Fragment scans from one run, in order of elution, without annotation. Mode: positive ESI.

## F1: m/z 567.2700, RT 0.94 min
m/z (Th) & Height \\
255.833 & 2 \\
281.121 & 3 \\
294.142 & 2 \\
325.150 & 4 \\
327.128 & 3 \\
371.155 & 3 \\
380.155 & 14 \\
409.146 & 2 \\
424.182 & 17 \\
468.206 & 19 \\
523.250 & 13 \\
557.559 & 2 \\
567.276 & 100 \\

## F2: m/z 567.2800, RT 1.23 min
m/z (Th) & Height \\
270.108 & 3 \\
276.169 & 3 \\
281.121 & 3 \\
283.101 & 3 \\
327.128 & 3 \\
363.004 & 4 \\
365.181 & 5 \\
371.157 & 2 \\
380.155 & 12 \\
424.179 & 17 \\
468.205 & 19 \\
523.248 & 14 \\
550.216 & 3 \\
567.277 & 100 \\

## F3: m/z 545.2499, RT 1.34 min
m/z (Th) & Height \\
86.097 & 34 \\
119.081 & 2 \\
133.061 & 5 \\
147.077 & 2 \\
157.061 & 2 \\
175.072 & 2 \\
185.093 & 5 \\
203.066 & 3 \\
213.088 & 17 \\
215.140 & 16 \\
230.114 & 100 \\
244.129 & 2 \\
316.187 & 5 \\
331.161 & 2 \\

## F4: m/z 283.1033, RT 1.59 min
m/z (Th) & Height \\
84.081 & 2 \\
86.097 & 2 \\
89.060 & 9 \\
114.092 & 2 \\
116.907 & 2 \\
133.086 & 3 \\
152.032 & 3 \\
170.043 & 100 \\
237.123 & 2 \\
265.116 & 3 \\
283.104 & 58 \\

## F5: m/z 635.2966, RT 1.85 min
m/z (Th) & Height \\
84.081 & 4 \\
118.086 & 5 \\
126.055 & 5 \\
136.076 & 33 \\
147.076 & 17 \\
181.097 & 16 \\
195.113 & 8 \\
203.118 & 9 \\
215.139 & 31 \\
244.129 & 57 \\
267.116 & 10 \\
292.129 & 13 \\
341.182 & 100 \\
421.172 & 12 \\

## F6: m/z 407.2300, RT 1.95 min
m/z (Th) & Height \\
84.081 & 1 \\
86.096 & 1 \\
129.102 & 2 \\
138.053 & 3 \\
195.074 & 5 \\
211.105 & 20 \\
262.152 & 1 \\
307.173 & 1 \\
308.158 & 78 \\
407.227 & 100 \\

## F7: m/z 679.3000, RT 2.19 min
m/z (Th) & Height \\
86.097 & 2 \\
173.066 & 3 \\
199.046 & 2 \\
217.118 & 3 \\
240.749 & 2 \\
314.109 & 33 \\
314.169 & 2 \\
315.176 & 2 \\
427.195 & 2 \\
480.252 & 3 \\
617.263 & 2 \\
635.278 & 100 \\
676.248 & 2 \\
679.304 & 83 \\

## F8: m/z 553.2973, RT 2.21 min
m/z (Th) & Height \\
84.044 & 4 \\
86.096 & 2 \\
120.081 & 16 \\
133.061 & 8 \\
147.076 & 4 \\
166.086 & 16 \\
183.149 & 2 \\
211.144 & 3 \\
213.087 & 13 \\
230.114 & 100 \\
231.113 & 13 \\
244.129 & 10 \\
277.118 & 16 \\
329.182 & 2 \\

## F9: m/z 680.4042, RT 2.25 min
m/z (Th) & Height \\
86.097 & 15 \\
126.055 & 5 \\
183.149 & 5 \\
195.113 & 4 \\
199.107 & 4 \\
211.144 & 7 \\
217.119 & 41 \\
296.160 & 8 \\
314.171 & 100 \\
391.234 & 6 \\
419.231 & 5 \\
427.254 & 9 \\
617.328 & 9 \\
636.282 & 9 \\

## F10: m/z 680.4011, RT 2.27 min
m/z (Th) & Height \\
86.097 & 12 \\
126.055 & 5 \\
183.149 & 4 \\
195.113 & 5 \\
211.144 & 5 \\
217.119 & 39 \\
296.159 & 9 \\
314.171 & 100 \\
391.234 & 5 \\
419.230 & 6 \\
427.255 & 11 \\
617.331 & 8 \\
635.347 & 4 \\
636.281 & 9 \\

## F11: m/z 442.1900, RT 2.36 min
m/z (Th) & Height \\
84.081 & 1 \\
86.096 & 3 \\
116.071 & 1 \\
129.102 & 1 \\
138.052 & 3 \\
182.079 & 9 \\
204.063 & 8 \\
229.155 & 1 \\
246.073 & 3 \\
299.137 & 9 \\
327.134 & 3 \\
343.127 & 11 \\
345.142 & 37 \\
442.195 & 100 \\

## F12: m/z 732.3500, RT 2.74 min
m/z (Th) & Height \\
155.043 & 2 \\
235.070 & 4 \\
250.152 & 7 \\
252.095 & 4 \\
302.146 & 3 \\
319.176 & 8 \\
347.170 & 8 \\
348.154 & 4 \\
349.149 & 4 \\
365.179 & 16 \\
462.233 & 36 \\
575.317 & 47 \\
619.269 & 8 \\
732.355 & 100 \\

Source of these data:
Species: Bacillus
Acquired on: Q Exactive
Sample: strain: 6639; medium: M solid medium; setting: 37 C incubation
Project: Bacillus 6639
Tags: Bacillus 6639
